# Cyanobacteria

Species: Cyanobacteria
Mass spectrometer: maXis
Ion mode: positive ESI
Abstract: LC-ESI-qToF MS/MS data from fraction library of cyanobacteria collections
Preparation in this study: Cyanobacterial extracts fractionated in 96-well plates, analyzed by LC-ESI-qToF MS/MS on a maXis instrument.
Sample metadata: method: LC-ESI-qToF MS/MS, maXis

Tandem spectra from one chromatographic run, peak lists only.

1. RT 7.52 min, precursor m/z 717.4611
**10-100%** 391.1833; 717.4544
**0-10%** 151.1099; 171.1231; 231.1459; 267.0932; 273.1773; 275.1678; 296.1029; 302.2095; 335.2260; 337.2637; 347.2532; 350.2117; 350.2377; 353.2310; 359.1472; 367.1839; 371.2572; 385.2292; 387.2201; 388.3174; 392.3072; 397.7650; 405.2451; 429.3181; 437.2752; 439.3180; 483.1381; 497.2781; 554.4244; 574.3525; 585.2452; 714.4634; 715.4290; 715.5933

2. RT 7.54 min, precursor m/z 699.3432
**10-100%** 561.2480; 621.3063; 622.3109; 623.3126; 649.3053; 681.3309; 682.3376; 699.3372
**0-10%** 298.0614; 300.2266; 319.2233; 338.2737; 347.2480; 369.2337; 371.1584; 374.2969; 387.2103; 387.3099; 388.7527; 451.2531; 458.1877; 481.3196; 484.2819; 505.1782; 505.2205; 507.3227; 533.2167; 566.2479; 575.2654; 577.2715; 590.2317; 593.2682; 605.2473; 640.2771; 650.2964; 684.3165

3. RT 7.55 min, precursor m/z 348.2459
**10-100%** 95.0830; 107.0857; 135.1210; 139.1130; 151.0070; 151.1000; 160.1211; 184.1260; 193.0988; 208.0003; 219.1773; 236.1378; 237.2217; 255.2306; 260.1457; 267.1613; 269.1037; 271.0367; 271.1317; 289.1813; 293.1755; 293.2534; 297.3609; 305.1817; 308.2699; 311.2554; 315.2876; 319.1656; 325.6659; 326.1496; 326.6903; 333.3029; 337.1947; 340.1945; 346.2561; 348.2481

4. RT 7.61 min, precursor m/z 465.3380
**10-100%** 463.3150; 465.3330
**0-10%** 169.0595; 173.0943; 173.1310; 181.1566; 187.1059; 189.1341; 195.1174; 207.0455; 209.1356; 215.1767; 224.0569; 226.9500; 250.0757; 255.2130; 263.3236; 281.1356; 292.2114; 297.0693; 304.1222; 320.7391; 323.2354; 364.1770; 376.3008; 378.1679; 390.6621; 421.2815; 428.0898; 445.3158; 447.3139; 451.3080; 460.3070; 462.2908; 463.2536; 463.3741

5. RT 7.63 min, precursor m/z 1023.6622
**10-100%** 399.2146; 567.3292; 568.3326; 569.3376
**0-10%** 162.0687; 201.0499; 219.1018; 220.1005; 250.1323; 281.1289; 313.1125; 313.1814; 330.1745; 332.1738; 342.1133; 351.1526; 353.2074; 370.2076; 371.2158; 373.2202; 413.2424; 475.2637; 479.3154; 495.3358; 511.1447; 515.2882; 551.3372; 564.3536; 565.3544; 578.3082; 585.3806; 596.3662; 687.2522; 715.2841; 746.5059; 796.3657

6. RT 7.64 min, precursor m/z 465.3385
**10-100%** 463.3192; 465.3331
**0-10%** 147.1169; 151.0788; 153.0216; 179.0998; 203.1890; 205.1170; 205.1911; 247.2167; 248.1469; 288.0992; 298.0889; 299.1551; 303.1372; 316.7417; 341.1937; 347.2048; 351.2489; 368.8483; 371.0916; 386.3587; 411.2964; 417.8082; 418.1419; 425.3327; 433.2360; 447.3222; 449.2471; 457.3287; 459.2619; 460.8157; 461.3009; 462.3006; 463.2578; 463.7791

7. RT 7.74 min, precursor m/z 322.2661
**10-100%** 111.0513; 130.9979; 133.1043; 157.1009; 171.1178; 175.0769; 180.1241; 180.9906; 184.0072; 189.0465; 191.1457; 193.2012; 204.1519; 209.1126; 210.9037; 221.1204; 222.8758; 233.0651; 237.1083; 241.1523; 247.0228; 267.2073; 267.2525; 279.1945; 283.1783; 302.1574; 303.2881; 307.2644; 313.1779; 322.2614

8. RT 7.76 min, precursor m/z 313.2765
**10-100%** 145.0961; 147.1144; 161.0568; 165.1745; 193.0628; 230.8930; 239.2336; 245.2709; 258.1432; 260.1079; 262.1718; 308.2558; 311.1686; 311.2521; 313.2737
**0-10%** 103.0425; 107.9689; 111.1205; 120.0870; 126.9925; 131.0526; 135.0839; 181.1581; 191.0466; 198.8098; 199.1243; 209.0952; 234.9892; 237.1143; 241.2789; 246.1569; 257.2521; 270.1554; 275.1896; 284.1871; 303.6779

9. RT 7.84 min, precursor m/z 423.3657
**10-100%** 107.0837; 121.1020; 133.1020; 143.0837; 161.1313; 175.1095; 175.1492; 187.1439; 189.1598; 201.1631; 203.1773; 207.1754; 213.1644; 216.1838; 221.1883; 233.1881; 247.2004; 288.9252; 297.2546; 307.2468; 323.2705; 324.2738; 325.2916; 405.3370; 407.3292; 409.3321; 421.3412; 423.3594
**0-10%** 102.0531; 149.1383; 159.1154; 177.1653; 191.1817; 215.1821; 321.2557; 377.2864

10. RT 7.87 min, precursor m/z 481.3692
**10-100%** 481.3641
**0-10%** 109.1344; 130.9913; 132.0686; 137.0994; 168.9821; 172.1245; 189.1645; 224.2032; 237.1117; 259.0398; 306.3828; 311.2512; 318.2138; 344.9838; 345.2352; 366.2466; 377.1512; 385.7923; 405.2488; 414.2366; 417.2720; 418.2931; 437.2209; 438.2260; 463.3062; 463.8204; 467.1138; 467.2643; 478.2861; 479.2398; 479.3131; 479.3560

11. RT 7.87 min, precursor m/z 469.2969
**10-100%** 343.2233; 466.5332; 467.5317; 469.2904
**0-10%** 102.9720; 107.0858; 127.0735; 129.0645; 133.0999; 134.0982; 138.0729; 161.1328; 181.1568; 204.1408; 215.1829; 221.1874; 224.2013; 279.2039; 295.2100; 311.2454; 344.2296; 361.2249; 402.2296; 407.3368; 414.2973; 423.3579; 429.2194; 430.1972; 430.2839; 431.2091; 441.3313; 441.3731; 447.3683; 449.2646; 459.6934; 467.3457

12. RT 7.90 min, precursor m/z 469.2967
**10-100%** 343.2229; 412.2812; 466.5389; 467.3517; 469.2897
**0-10%** 106.0728; 107.0837; 108.0911; 110.9906; 135.1188; 140.0796; 140.9548; 188.9755; 222.1901; 241.1525; 248.2067; 283.1751; 315.2278; 323.1533; 323.2893; 344.2328; 350.7780; 353.2089; 375.2536; 380.2299; 391.0952; 392.2887; 405.3699; 411.3492; 411.4622; 413.2902; 416.3128; 432.2187; 453.2553; 466.3397; 467.5404
